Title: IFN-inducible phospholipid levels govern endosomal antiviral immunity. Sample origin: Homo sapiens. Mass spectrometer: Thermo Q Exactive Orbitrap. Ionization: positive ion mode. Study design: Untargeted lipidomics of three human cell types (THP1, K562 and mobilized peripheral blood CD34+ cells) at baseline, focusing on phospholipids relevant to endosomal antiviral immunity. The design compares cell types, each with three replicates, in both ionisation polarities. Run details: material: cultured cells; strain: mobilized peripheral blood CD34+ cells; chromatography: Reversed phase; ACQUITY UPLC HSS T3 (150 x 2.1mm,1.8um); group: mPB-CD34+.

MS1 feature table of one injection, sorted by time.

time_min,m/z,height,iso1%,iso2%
10.82,182.9478,8.7e3,-,-
10.84,619.5273,8.5e4,34,-
10.84,341.3050,3.8e4,-,-
10.84,715.5859,1.4e4,-,-
10.84,444.3797,1.2e4,-,-
10.84,225.2325,1.1e4,-,-
10.84,989.6433,8.2e3,-,-
10.85,640.5874,4.4e4,49,-
10.85,684.6496,3.5e4,-,-
10.85,784.6169,2.2e4,-,-
10.85,184.1829,2.0e4,-,-
10.85,141.1207,1.3e4,-,-
10.87,630.6185,6.9e4,38,-
10.87,706.6801,5.2e4,-,-
10.87,670.6105,4.1e4,-,-
10.87,841.7153,3.5e4,57,-
10.87,642.5671,2.8e4,57,-
10.87,664.5721,2.8e4,-,-
10.87,239.2483,9.6e3,-,-
10.88,837.6820,6.1e4,54,-
10.88,544.4937,2.7e4,-,-
10.88,922.6600,1.6e4,-,-
10.88,917.6052,1.5e4,-,-
10.88,522.5973,1.4e4,-,-
10.88,279.1480,9.6e3,-,-
10.91,798.6813,1.8e4,-,-
10.91,281.2474,1.4e4,-,-
10.91,238.0105,1.3e4,-,-
10.91,134.1451,1.0e4,-,-
10.91,253.2162,9.9e3,-,-
10.93,783.6140,3.3e4,-,-
10.93,169.1629,2.7e4,-,-
10.93,249.2483,2.0e4,-,-
10.93,201.9534,1.7e4,-,-
10.93,227.2007,1.1e4,-,-
10.93,133.1445,1.0e4,-,-
10.93,370.2952,9.6e3,-,-
10.94,159.0417,1.2e4,-,-
10.94,192.0071,1.1e4,-,-
10.94,728.6030,9.2e3,-,-
10.96,661.5376,9.1e4,38,-
10.96,439.3778,3.7e4,-,-
10.96,698.6627,2.6e4,-,-
10.96,624.6288,2.2e4,-,-
10.96,677.5125,1.8e4,-,-
10.96,251.2007,1.5e4,-,-
10.96,677.6632,1.5e4,-,-
10.96,183.1940,1.5e4,-,-
10.96,200.2009,1.4e4,-,-
10.96,814.5889,1.2e4,-,-
10.96,241.0100,1.1e4,-,-
10.96,156.1021,9.7e3,-,-
10.96,162.1278,9.3e3,-,-
10.97,638.6083,4.6e4,46,-
10.97,668.6549,2.8e4,49,-
10.97,740.6760,2.6e4,53,-
10.97,726.6605,2.0e4,-,-
10.97,786.6430,1.8e4,-,-
10.97,155.1335,1.6e4,-,-
10.97,141.1209,1.4e4,-,-
10.97,861.5917,9.5e3,-,-
10.99,568.5664,2.3e4,-,-
10.99,264.1571,1.7e4,-,-
10.99,282.2792,1.1e4,-,-
10.99,175.9548,1.1e4,-,-
10.99,131.0817,8.9e3,-,-
10.99,682.5977,9.7e4,51,-
10.99,664.6236,4.3e4,47,-
10.99,720.6860,2.8e4,-,-
10.99,558.5093,2.3e4,-,-
10.99,687.5546,1.4e4,-,-
10.99,128.1291,1.1e4,-,-
10.99,785.6171,9.3e3,-,-
11.02,702.5882,2.1e4,-,-
11.02,843.5809,1.2e4,-,-
11.02,978.8347,1.1e4,-,-
11.02,127.0832,8.5e3,-,-
11.02,916.7089,1.6e4,-,-
11.05,155.1749,1.8e4,-,-
11.05,708.6136,1.7e4,-,-
11.05,141.1567,1.5e4,-,-
11.05,647.5582,6.3e4,-,-
11.05,306.2040,4.2e4,-,-
11.05,712.6806,4.1e4,67,-
11.05,341.3049,3.8e4,-,-
11.05,466.1756,1.7e4,-,-
11.05,183.1941,1.5e4,-,-
11.05,800.6597,1.3e4,-,-
11.05,743.6195,1.2e4,-,-
11.08,676.6602,4.3e4,45,-
11.08,127.1273,3.2e4,-,-
11.08,247.0276,1.0e4,-,-
11.08,846.2921,9.4e4,82,74
11.08,708.6973,3.4e4,-,-
11.08,670.5983,3.0e4,42,-
11.08,826.7131,2.9e4,51,-
11.08,928.6757,2.1e4,-,-
11.08,682.6703,1.8e4,-,-
11.08,1032.6909,1.5e4,-,-
11.08,203.9714,1.2e4,-,-
11.10,632.6337,8.1e4,44,-
11.10,256.2635,4.9e4,-,-
11.10,672.6266,4.5e4,-,-
11.10,169.1631,3.1e4,-,-
11.10,183.1772,2.0e4,-,-
11.10,244.0336,1.9e4,-,-
11.10,236.0121,1.5e4,-,-
11.11,375.2143,7.9e4,-,-
11.11,572.5247,6.1e4,39,-
11.11,153.0903,4.4e4,-,-
11.11,180.1092,4.1e4,-,-
11.11,773.6421,2.7e4,-,-
11.11,132.1331,2.7e4,-,-
11.11,216.1789,2.2e4,-,-
11.11,395.3116,1.6e4,-,-
11.11,343.2953,1.5e4,-,-
11.11,231.0753,1.4e4,-,-
11.11,578.9030,1.4e4,-,-
11.11,360.2439,1.1e4,-,-
11.11,628.9586,1.1e4,-,-
11.11,162.1488,1.0e4,-,-
11.11,220.0336,9.2e3,-,-
11.13,142.1444,2.3e4,-,-
11.13,316.2119,1.5e4,-,-
11.13,235.2284,1.4e4,-,-
11.13,301.1410,1.2e4,-,-
11.14,737.5477,5.5e4,-,-
11.14,467.4092,2.8e4,-,-
11.14,726.6941,2.5e4,-,-
11.14,704.6910,2.5e4,-,-
11.14,249.2483,2.0e4,-,-
11.14,155.1667,1.1e4,-,-
11.14,134.1443,1.0e4,-,-
11.14,257.2668,9.7e3,-,-
11.16,725.6398,7.3e4,41,-
11.16,689.5688,6.6e4,48,-
11.16,814.6759,4.0e4,-,-
11.16,736.6115,3.8e4,-,-
11.16,235.2331,2.6e4,-,-
11.16,840.7282,2.2e4,-,-
11.16,439.3779,2.1e4,-,-
11.16,768.7068,1.7e4,-,-
11.16,754.6914,1.6e4,-,-
11.16,485.3588,1.6e4,-,-
11.16,944.7399,1.5e4,-,-
11.16,141.1495,1.0e4,-,-
11.17,710.6290,9.9e4,59,-
11.17,696.6857,4.3e4,53,-
11.17,652.6597,3.4e4,-,-
11.17,916.6029,2.2e4,-,-
11.17,781.6615,1.8e4,-,-
11.17,715.5895,1.7e4,-,-
11.17,129.1298,1.3e4,-,-
11.17,989.6442,1.1e4,-,-
11.17,163.0754,1.1e4,-,-
11.17,167.0340,9.0e3,-,-
11.19,155.1609,6.6e4,-,-
11.19,127.1275,3.2e4,-,-
11.19,920.3105,2.6e4,-,-
11.19,664.6587,1.4e4,-,-
11.19,804.6812,1.4e4,-,-
11.20,736.6444,3.1e4,54,-
11.20,840.6268,2.4e4,-,-
11.20,767.5341,1.4e4,-,-
11.20,415.2111,1.0e4,-,-
11.20,180.1747,1.0e4,-,-
11.22,586.5405,4.9e4,29,-
11.22,856.6355,4.6e4,64,36
11.22,740.7118,3.9e4,-,-
11.22,737.6137,2.5e4,-,-
11.22,187.1441,1.1e4,-,-
11.23,698.6298,3.9e4,48,-
11.23,132.1336,2.7e4,-,-
11.23,250.2510,1.5e4,-,-
11.23,376.2178,1.4e4,-,-
11.23,144.0380,1.4e4,-,-
11.23,166.1592,9.7e3,-,-
11.23,979.8368,8.8e3,-,-
11.25,155.1490,7.5e4,-,-
11.25,828.6916,5.0e4,43,-
11.25,128.1202,3.4e4,-,-
11.25,197.1938,1.5e4,-,-
11.25,155.0875,1.4e4,-,-
11.25,762.6603,1.3e4,-,-
11.25,154.1231,1.3e4,-,-
11.26,127.1290,3.0e4,-,-
11.26,127.1274,2.9e4,-,-
11.26,710.7013,2.7e4,46,-
11.26,724.6444,2.1e4,-,-
11.26,670.6336,1.9e4,-,-
11.26,854.7428,1.9e4,52,-
11.26,172.1526,1.7e4,-,-
11.26,972.7691,1.3e4,69,-
11.28,678.6757,3.9e4,-,-
11.28,696.6494,2.0e4,-,-
11.28,279.2319,1.4e4,-,-
11.28,162.1489,9.7e3,-,-
11.29,207.1381,1.2e4,-,-
11.29,170.1614,8.8e3,-,-
11.31,265.0866,1.5e4,-,-
